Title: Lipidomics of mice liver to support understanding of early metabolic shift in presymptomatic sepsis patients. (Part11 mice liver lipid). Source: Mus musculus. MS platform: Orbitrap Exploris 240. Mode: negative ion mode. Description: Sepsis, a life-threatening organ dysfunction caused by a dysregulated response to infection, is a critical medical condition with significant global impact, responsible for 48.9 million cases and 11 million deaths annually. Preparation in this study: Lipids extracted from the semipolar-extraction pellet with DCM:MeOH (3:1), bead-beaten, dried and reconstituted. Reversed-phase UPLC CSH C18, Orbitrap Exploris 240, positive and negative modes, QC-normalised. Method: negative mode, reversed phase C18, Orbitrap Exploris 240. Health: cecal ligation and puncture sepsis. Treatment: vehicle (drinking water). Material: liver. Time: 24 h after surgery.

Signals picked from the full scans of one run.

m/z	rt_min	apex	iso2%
1001.172	13.20	4.5e5	-
1140.154	13.20	3.2e5	-
804.106	13.20	3.0e5	-
893.156	13.20	2.8e5	99
707.527	13.20	2.8e5	-
377.273	13.20	2.4e5	-
1061.139	13.20	1.9e5	108
1085.220	13.21	1.8e5	-
294.885	13.21	1.6e5	-
1087.218	13.21	1.4e5	-
1006.169	13.21	1.2e5	-
1185.735	13.22	2.4e5	-
991.205	13.22	1.9e5	83
652.544	13.23	2.9e5	38
679.563	13.23	1.8e5	-
730.560	13.25	1.0e5	-
911.647	13.26	1.6e5	-
271.007	13.26	1.0e5	-
204.974	13.26	7.8e4	-
465.247	13.26	7.7e4	-
862.557	13.27	4.5e5	18
820.585	13.27	2.7e5	-
885.633	13.27	1.7e5	-
930.545	13.27	1.7e5	-
1161.216	13.27	1.5e5	102
252.997	13.27	1.4e5	-
565.281	13.27	1.4e5	-
207.976	13.27	1.1e5	-
992.515	13.27	1.0e5	-
852.528	13.27	1.0e5	-
535.289	13.27	8.9e4	-
998.533	13.27	8.2e4	-
1293.161	13.27	7.9e4	-
607.328	13.28	3.4e5	-
924.527	13.28	1.5e5	-
221.842	13.28	1.3e5	-
494.106	13.28	9.9e4	-
492.109	13.28	8.7e4	-
430.860	13.28	8.1e4	-
306.937	13.28	7.7e4	-
1005.168	13.29	2.5e5	-
1030.187	13.29	2.3e5	43
857.674	13.29	1.8e5	23
852.657	13.29	1.5e5	-
875.686	13.29	9.6e4	-
1088.141	13.29	9.0e4	-
212.911	13.29	8.6e4	-
951.160	13.29	7.6e4	-
261.892	13.30	1.1e5	-
842.627	13.30	9.3e4	-
892.644	13.32	1.4e5	-
688.588	13.33	1.9e5	-
678.559	13.33	1.3e5	-
609.557	13.36	2.2e5	-
602.529	13.36	1.5e5	30
626.547	13.36	1.0e5	-
677.545	13.36	8.5e4	-
1089.159	13.37	3.3e5	-
612.557	13.37	3.1e5	-
1178.189	13.37	2.7e5	60
1091.155	13.37	1.8e5	36
1290.171	13.37	1.5e5	67
599.528	13.37	1.2e5	-
1240.169	13.37	7.4e4	-
1230.205	13.38	3.8e5	-
846.622	13.38	2.6e5	-
1084.144	13.38	2.3e5	-
1233.196	13.38	1.7e5	-
936.112	13.38	1.6e5	-
226.966	13.38	1.5e5	-
792.612	13.38	9.6e4	-
1234.181	13.38	9.3e4	-
1182.203	13.38	8.4e4	-
219.845	13.39	2.6e5	-
299.919	13.39	2.0e5	-
502.137	13.39	2.0e5	-
367.906	13.39	2.0e5	-
205.840	13.39	1.9e5	-
207.837	13.39	1.7e5	-
935.111	13.39	1.5e5	-
1016.198	13.39	1.3e5	-
846.564	13.39	1.3e5	-
215.869	13.39	1.3e5	-
884.637	13.39	1.3e5	-
504.135	13.39	1.2e5	-
1162.053	13.39	1.1e5	-
263.889	13.39	1.1e5	-
231.917	13.39	1.1e5	-
217.865	13.39	9.8e4	-
242.898	13.39	8.4e4	-
257.819	13.39	8.1e4	-
229.921	13.39	8.1e4	-
616.224	13.39	7.8e4	-
239.949	13.39	7.7e4	-
1088.155	13.40	3.6e5	-
1086.136	13.40	3.5e5	-
1085.135	13.40	3.2e5	-
1061.138	13.40	3.1e5	108
1090.157	13.40	2.8e5	-
828.590	13.40	2.5e5	-
870.561	13.40	1.9e5	-
938.549	13.40	1.1e5	-
543.224	13.40	7.8e4	-
1175.181	13.41	3.5e5	-
1174.195	13.41	1.3e5	-
956.231	13.41	1.0e5	-
1019.221	13.42	2.2e5	-
1021.219	13.42	1.4e5	-
238.932	13.42	9.6e4	-
576.863	13.43	1.6e5	-
910.654	13.43	9.6e4	-
327.921	13.43	7.5e4	-
818.627	13.44	1.3e5	-
650.867	13.44	8.1e4	-
692.340	13.45	1.9e5	-
624.557	13.46	3.6e5	-
508.876	13.46	2.0e5	-
614.528	13.46	1.8e5	39
634.822	13.46	7.9e4	-
378.918	13.48	4.1e5	-
368.889	13.48	2.0e5	-
514.893	13.48	1.7e5	-
641.548	13.48	1.6e5	-
1125.178	13.48	1.5e5	81
650.573	13.48	1.4e5	-
384.935	13.48	1.0e5	-
637.535	13.48	9.0e4	-
1100.188	13.48	8.6e4	-
640.544	13.48	7.9e4	-
879.142	13.49	3.9e5	-
1153.187	13.49	2.6e5	-
1101.090	13.49	2.4e5	85
1232.201	13.49	2.3e5	-
894.156	13.49	2.3e5	56
1100.089	13.49	1.9e5	-
1037.197	13.49	1.7e5	-
1092.059	13.49	1.1e5	-
436.877	13.49	1.1e5	-
1057.090	13.49	9.5e4	-
504.864	13.49	9.1e4	-
530.866	13.49	7.5e4	-
310.931	13.50	3.7e5	-
248.960	13.50	3.5e5	-
728.559	13.50	3.2e5	-
316.948	13.50	2.0e5	-
1151.187	13.50	1.9e5	-
1214.158	13.50	7.6e4	-
804.590	13.51	3.0e5	-
446.905	13.51	2.0e5	-
582.880	13.51	1.3e5	-
395.908	13.51	7.9e4	-
905.227	13.52	3.9e5	73
964.211	13.52	2.7e5	-
744.139	13.52	1.5e5	-
868.642	13.52	1.4e5	-
780.590	13.52	9.3e4	-
452.922	13.52	8.9e4	-
796.546	13.52	8.8e4	-
204.940	13.52	8.5e4	-
817.176	13.53	3.3e5	-
593.122	13.53	2.1e5	-
232.915	13.53	1.5e5	-
745.137	13.53	1.5e5	-
594.123	13.53	1.4e5	-
306.919	13.53	1.2e5	-
595.121	13.53	1.2e5	-
833.189	13.53	7.5e4	-
362.941	13.54	1.1e5	-
1120.142	13.55	4.0e5	-
949.163	13.55	8.4e4	-
1128.176	13.56	2.5e5	-
1155.186	13.56	2.5e5	-
1152.190	13.56	2.2e5	-
1122.142	13.56	2.1e5	-
1234.191	13.56	1.0e5	-
803.106	13.57	4.9e5	-
804.106	13.57	4.2e5	-
893.155	13.57	3.7e5	82
805.103	13.57	3.6e5	-
676.588	13.57	2.2e5	-
1061.638	13.58	4.2e5	-
1123.608	13.58	3.7e5	-
874.665	13.58	3.6e5	-
491.359	13.58	3.6e5	-
942.647	13.58	3.0e5	-
983.618	13.58	3.0e5	-
909.637	13.58	2.6e5	-
941.637	13.58	2.4e5	-
870.655	13.58	2.2e5	-
1077.609	13.58	1.6e5	-
1041.633	13.58	1.5e5	-
1009.623	13.58	1.4e5	-
1055.619	13.59	4.7e5	34
1255.147	13.59	3.1e5	63
1299.167	13.59	3.1e5	-
203.074	13.59	2.6e5	-
298.047	13.59	2.2e5	-
1217.256	13.59	2.1e5	-
201.071	13.59	2.1e5	-
1002.598	13.59	2.0e5	-
